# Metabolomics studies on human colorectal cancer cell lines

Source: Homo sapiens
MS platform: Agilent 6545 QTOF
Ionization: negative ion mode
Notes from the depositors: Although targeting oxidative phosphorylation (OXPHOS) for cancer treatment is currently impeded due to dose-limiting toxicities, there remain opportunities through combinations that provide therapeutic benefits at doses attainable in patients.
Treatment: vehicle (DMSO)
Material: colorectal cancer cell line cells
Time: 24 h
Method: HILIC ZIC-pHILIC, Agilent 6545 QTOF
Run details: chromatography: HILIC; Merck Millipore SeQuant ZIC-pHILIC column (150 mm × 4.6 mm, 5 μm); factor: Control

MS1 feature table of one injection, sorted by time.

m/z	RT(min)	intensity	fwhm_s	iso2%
115.934	30.35	6.2e3	18	-
335.902	30.35	5.9e3	7	-
326.031	30.35	5.5e3	100	-
232.925	30.35	5.2e3	6	-
652.086	30.35	4.8e3	46	-
121.029	30.35	4.8e3	22	-
451.078	30.35	4.8e3	107	-
332.903	30.35	4.7e3	16	-
483.883	30.35	4.3e3	16	-
543.849	30.35	4.2e3	9	-
604.013	30.35	3.8e3	8	-
396.888	30.35	3.8e3	6	-
485.159	30.35	3.5e3	7	-
439.900	30.35	3.5e3	7	-
499.174	30.35	3.5e3	7	-
500.841	30.35	3.4e3	7	-
162.956	30.35	3.0e3	7	-
329.114	30.35	2.9e3	73	-
78.968	30.35	2.9e3	13	-
121.043	30.35	2.8e3	35	-
474.841	30.35	2.8e3	3	-
178.911	30.35	2.7e3	5	-
617.104	30.35	2.7e3	5	-
483.907	30.35	2.6e3	7	-
232.942	30.35	2.5e3	7	-
256.236	30.35	2.5e3	55	-
471.117	30.35	2.4e3	7	-
451.102	30.35	2.3e3	9	-
854.167	30.35	2.3e3	7	-
665.835	30.35	2.2e3	13	-
588.881	30.35	2.1e3	3	-
607.114	30.35	2.0e3	10	-
335.042	30.35	2.0e3	7	-
439.876	30.36	6.4e3	9	-
128.021	30.36	5.7e3	37	-
397.084	30.36	5.7e3	30	-
135.969	30.36	4.5e3	13	-
380.928	30.36	4.3e3	9	-
338.902	30.36	4.2e3	7	-
137.940	30.36	3.9e3	7	-
95.993	30.36	3.9e3	9	-
513.164	30.36	3.9e3	9	-
344.062	30.36	3.7e3	16	-
622.824	30.36	3.6e3	7	-
128.035	30.36	3.6e3	25	-
411.089	30.36	3.3e3	7	-
517.854	30.36	3.2e3	5	-
292.892	30.36	3.1e3	5	-
335.923	30.36	3.0e3	5	-
284.267	30.36	2.9e3	63	-
587.856	30.36	2.6e3	22	-
332.924	30.36	2.6e3	13	-
233.039	30.36	2.5e3	42	-
373.104	30.36	2.5e3	47	-
621.827	30.36	2.2e3	7	-
513.191	30.36	2.2e3	4	-
648.821	30.36	2.2e3	12	-
398.064	30.36	2.1e3	28	-
137.955	30.36	2.0e3	5	-
647.823	30.36	2.0e3	8	-
339.903	30.37	9.2e3	76	-
440.895	30.37	7.4e3	9	-
1047.906	30.37	6.4e3	26	-
817.145	30.37	6.0e3	62	-
717.104	30.37	4.8e3	16	-
544.848	30.37	4.8e3	12	-
604.114	30.37	4.5e3	87	-
708.096	30.37	4.0e3	68	-
726.106	30.37	3.9e3	16	-
437.089	30.37	3.8e3	26	-
416.112	30.37	3.8e3	16	-
257.925	30.37	3.7e3	9	-
617.164	30.37	3.4e3	33	-
716.604	30.37	3.2e3	21	-
259.921	30.37	3.0e3	14	-
406.925	30.37	3.0e3	16	-
561.865	30.37	2.9e3	11	-
376.031	30.37	2.7e3	33	-
692.826	30.37	2.5e3	16	-
138.020	30.37	2.4e3	50	-
648.053	30.37	2.2e3	7	-
852.178	30.37	2.0e3	9	-
707.598	30.37	2.0e3	9	-
257.943	30.37	2.0e3	7	-
379.908	30.38	4.2e3	13	-
268.029	30.38	3.5e3	118	-
788.181	30.38	3.3e3	87	-
484.904	30.38	3.3e3	10	-
251.050	30.38	3.3e3	14	-
671.096	30.38	3.3e3	19	-
343.055	30.38	3.0e3	5	-
77.970	30.38	2.7e3	14	-
66.010	30.38	2.6e3	29	-
669.112	30.38	2.5e3	12	-
342.047	30.38	2.4e3	41	-
608.608	30.38	2.3e3	5	-
808.145	30.38	2.3e3	5	-
616.094	30.38	2.1e3	7	-
242.980	30.38	2.0e3	22	-
407.088	30.38	1.9e3	11	-
484.879	30.39	6.6e3	16	-
283.283	30.39	5.3e3	90	-
379.932	30.39	3.0e3	33	-
666.831	30.39	2.9e3	16	-
644.988	30.39	2.1e3	8	-
834.165	30.39	2.1e3	7	-
255.252	30.40	5.7e3	80	-
329.093	30.40	5.3e3	108	-
146.040	30.40	5.1e3	132	-
1007.002	30.40	3.1e3	78	-
494.993	30.41	4.7e3	5	-
362.895	30.41	2.5e3	13	-
599.097	30.41	2.4e3	48	-
247.460	30.42	5.1e3	8	-
419.080	30.42	3.1e3	93	-
486.879	30.42	2.0e3	7	-
241.965	30.42	2.0e3	24	-
634.075	30.44	4.0e3	100	-
302.949	30.44	2.1e3	11	-
269.012	30.45	2.0e3	27	-
424.911	30.50	2.3e3	18	-
268.993	30.53	2.3e3	19	-
380.999	30.55	2.1e3	4	-
981.012	30.56	3.9e3	45	-
340.203	30.56	2.4e3	8	-
794.951	30.62	4.6e3	76	-
469.944	30.63	3.3e3	133	-
239.158	30.65	2.1e3	24	-
235.006	30.66	2.4e3	7	-
381.000	30.66	2.2e3	24	-
418.099	30.67	5.1e3	18	-
346.936	30.67	2.9e3	32	-
164.999	30.68	5.1e3	10	-
163.988	30.69	5.2e3	33	-
120.053	30.69	4.9e3	3	-
331.001	30.69	2.3e3	19	-
345.939	30.71	2.2e3	31	-
471.965	30.75	5.1e3	5	-
164.003	30.75	2.8e3	32	-
326.188	30.75	2.6e3	24	-
245.918	30.75	2.6e3	42	-
644.987	30.75	2.0e3	7	-
380.905	30.77	2.2e3	7	-
208.990	30.78	2.2e3	16	-
844.947	30.81	2.9e3	45	-
938.004	30.83	3.2e3	133	-
235.008	30.83	3.0e3	19	-
141.924	30.84	2.3e3	30	-
357.931	30.84	2.1e3	50	-
789.991	30.84	2.0e3	32	-
379.933	30.84	2.0e3	20	-
251.050	30.84	1.9e3	16	-
603.960	30.86	6.2e3	115	-
437.087	30.86	2.1e3	8	-
433.068	30.88	4.5e3	69	-
807.990	30.88	3.0e3	123	-
433.093	30.88	2.4e3	11	-
644.989	30.88	2.3e3	13	-
166.070	30.88	2.2e3	29	-
373.105	30.89	2.4e3	9	-
416.089	30.91	6.9e3	81	-
616.065	30.91	3.8e3	53	-
238.127	30.91	2.0e3	24	-
239.159	30.93	2.1e3	7	-
198.971	30.93	2.0e3	10	-
828.990	30.94	3.1e3	121	-
250.979	30.94	2.9e3	14	-
233.039	30.94	2.3e3	7	-
281.003	30.95	3.3e3	17	-
165.000	30.97	5.4e3	16	-
394.999	30.97	3.6e3	18	-
262.988	30.97	3.3e3	49	-
331.001	30.97	2.6e3	7	-
109.934	30.97	2.0e3	22	-
86.011	30.98	5.4e3	81	-
603.990	30.98	3.2e3	4	-
599.101	30.98	2.3e3	18	-
634.103	30.98	2.1e3	8	-
562.875	30.99	3.9e3	13	-
339.221	30.99	2.7e3	3	-
87.007	31.00	4.0e3	26	-
799.135	31.00	3.5e3	49	-
347.104	31.00	3.1e3	16	-
693.973	31.00	2.0e3	56	-
297.173	31.01	2.0e3	5	-
417.097	32.33	2.5e3	5	-
435.106	32.37	2.3e3	15	-
94.981	32.50	2.6e3	25	-
252.034	32.54	2.0e3	16	-
85.999	32.56	2.1e3	4	-
805.986	32.59	6.4e3	13	-
